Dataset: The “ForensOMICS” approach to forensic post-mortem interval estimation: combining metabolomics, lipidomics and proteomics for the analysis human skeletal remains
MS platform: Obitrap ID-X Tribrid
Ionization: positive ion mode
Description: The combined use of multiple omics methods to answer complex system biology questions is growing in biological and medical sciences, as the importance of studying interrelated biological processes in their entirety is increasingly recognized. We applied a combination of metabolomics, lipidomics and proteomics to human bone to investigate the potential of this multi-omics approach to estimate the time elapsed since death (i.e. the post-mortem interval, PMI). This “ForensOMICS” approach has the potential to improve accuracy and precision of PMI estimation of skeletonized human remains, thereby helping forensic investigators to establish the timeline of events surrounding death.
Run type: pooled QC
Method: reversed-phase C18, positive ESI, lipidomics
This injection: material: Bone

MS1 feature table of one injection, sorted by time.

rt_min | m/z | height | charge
7.29 | 798.6803 | 4.2e5 | -
7.30 | 562.5183 | 4.2e5 | -
7.30 | 583.4092 | 3.5e5 | -
7.31 | 536.5031 | 7.1e5 | 1
7.31 | 607.5761 | 4.0e5 | -
7.34 | 654.5294 | 4.5e5 | -
7.35 | 756.5464 | 8.1e5 | -
7.36 | 522.5966 | 1.1e6 | 1
7.36 | 790.5554 | 8.0e5 | -
7.36 | 705.0113 | 6.0e5 | -
7.36 | 865.5943 | 5.4e5 | -
7.36 | 890.6563 | 5.1e5 | -
7.37 | 612.5185 | 6.4e5 | 1
7.37 | 824.6957 | 5.3e5 | 1
7.37 | 682.5611 | 3.8e5 | -
7.38 | 967.7176 | 1.3e6 | -
7.38 | 563.4022 | 8.3e5 | -
7.38 | 796.6647 | 5.8e5 | 1
7.38 | 757.5531 | 5.2e5 | -
7.39 | 965.7053 | 1.1e6 | 1
7.39 | 519.3763 | 4.2e5 | -
7.39 | 558.4163 | 4.0e5 | -
7.39 | 510.3997 | 3.6e5 | -
7.40 | 538.5187 | 1.4e6 | 1
7.40 | 534.3868 | 3.6e5 | -
7.41 | 774.2516 | 9.3e5 | 1
7.41 | 783.5681 | 7.2e5 | -
7.41 | 616.9588 | 4.6e5 | -
7.42 | 821.5695 | 8.7e5 | 1
7.42 | 578.0776 | 7.0e5 | 3
7.42 | 854.7034 | 5.6e5 | 1
7.42 | 580.4287 | 4.5e5 | -
7.42 | 849.6980 | 3.8e5 | -
7.42 | 902.6262 | 3.5e5 | -
7.43 | 924.7002 | 4.7e5 | -
7.44 | 782.5655 | 1.5e6 | -
7.44 | 996.8069 | 5.2e5 | -
7.45 | 1051.8546 | 5.3e5 | -
7.45 | 736.6077 | 5.1e5 | -
7.45 | 651.1205 | 4.3e5 | -
7.45 | 928.7298 | 4.1e5 | -
7.47 | 553.7247 | 6.2e5 | -
7.48 | 792.6330 | 4.6e5 | -
7.49 | 708.5756 | 4.6e5 | -
7.49 | 601.5295 | 3.5e5 | -
7.49 | 535.9012 | 8.2e5 | -
7.49 | 1050.8509 | 7.3e5 | -
7.49 | 621.7696 | 5.9e5 | -
7.49 | 616.4890 | 5.0e5 | -
7.49 | 793.6363 | 3.8e5 | -
7.49 | 612.7599 | 3.8e5 | -
7.49 | 568.7337 | 3.8e5 | -
7.49 | 767.6198 | 3.6e5 | -
7.52 | 850.6743 | 1.5e6 | -
7.52 | 949.7128 | 1.2e6 | -
7.52 | 954.7560 | 1.1e6 | -
7.52 | 834.6126 | 9.8e5 | -
7.52 | 923.6911 | 8.9e5 | -
7.52 | 1022.8198 | 8.6e5 | 1
7.52 | 1024.8346 | 8.4e5 | -
7.52 | 794.6483 | 8.4e5 | -
7.52 | 510.4357 | 7.4e5 | -
7.52 | 1081.7988 | 6.8e5 | -
7.52 | 800.5595 | 6.0e5 | -
7.52 | 876.6583 | 6.0e5 | -
7.52 | 941.7806 | 5.6e5 | -
7.52 | 550.4184 | 5.6e5 | -
7.52 | 840.6520 | 5.4e5 | 1
7.52 | 818.6481 | 4.9e5 | 1
7.52 | 760.5418 | 4.8e5 | -
7.52 | 998.7839 | 4.7e5 | 1
7.52 | 928.7564 | 4.7e5 | -
7.52 | 789.6102 | 4.7e5 | -
7.52 | 554.4617 | 4.6e5 | -
7.52 | 1010.8194 | 4.5e5 | -
7.52 | 930.7715 | 4.5e5 | -
7.52 | 607.7630 | 4.5e5 | -
7.52 | 554.0587 | 4.0e5 | -
7.52 | 887.6069 | 3.6e5 | -
7.53 | 943.7205 | 1.0e6 | -
7.53 | 968.8056 | 1.0e6 | 1
7.53 | 891.7083 | 6.6e5 | -
7.53 | 878.6375 | 6.3e5 | -
7.53 | 920.6854 | 6.2e5 | -
7.53 | 535.4715 | 4.8e5 | -
7.53 | 817.6415 | 4.8e5 | -
7.53 | 740.6017 | 4.3e5 | -
7.53 | 796.6643 | 4.2e5 | -
7.53 | 1027.7753 | 4.0e5 | -
7.53 | 436.3631 | 3.5e5 | -
7.54 | 580.5288 | 6.9e5 | 1
7.56 | 563.4657 | 2.0e6 | 1
7.56 | 700.5701 | 9.5e5 | -
7.56 | 726.6231 | 4.2e5 | -
7.56 | 698.5913 | 4.1e5 | -
7.56 | 729.5999 | 3.8e5 | -
7.57 | 921.6815 | 5.1e5 | -
7.57 | 712.5708 | 4.5e5 | -
7.59 | 616.6016 | 1.5e6 | 1
7.59 | 470.3501 | 4.1e5 | -
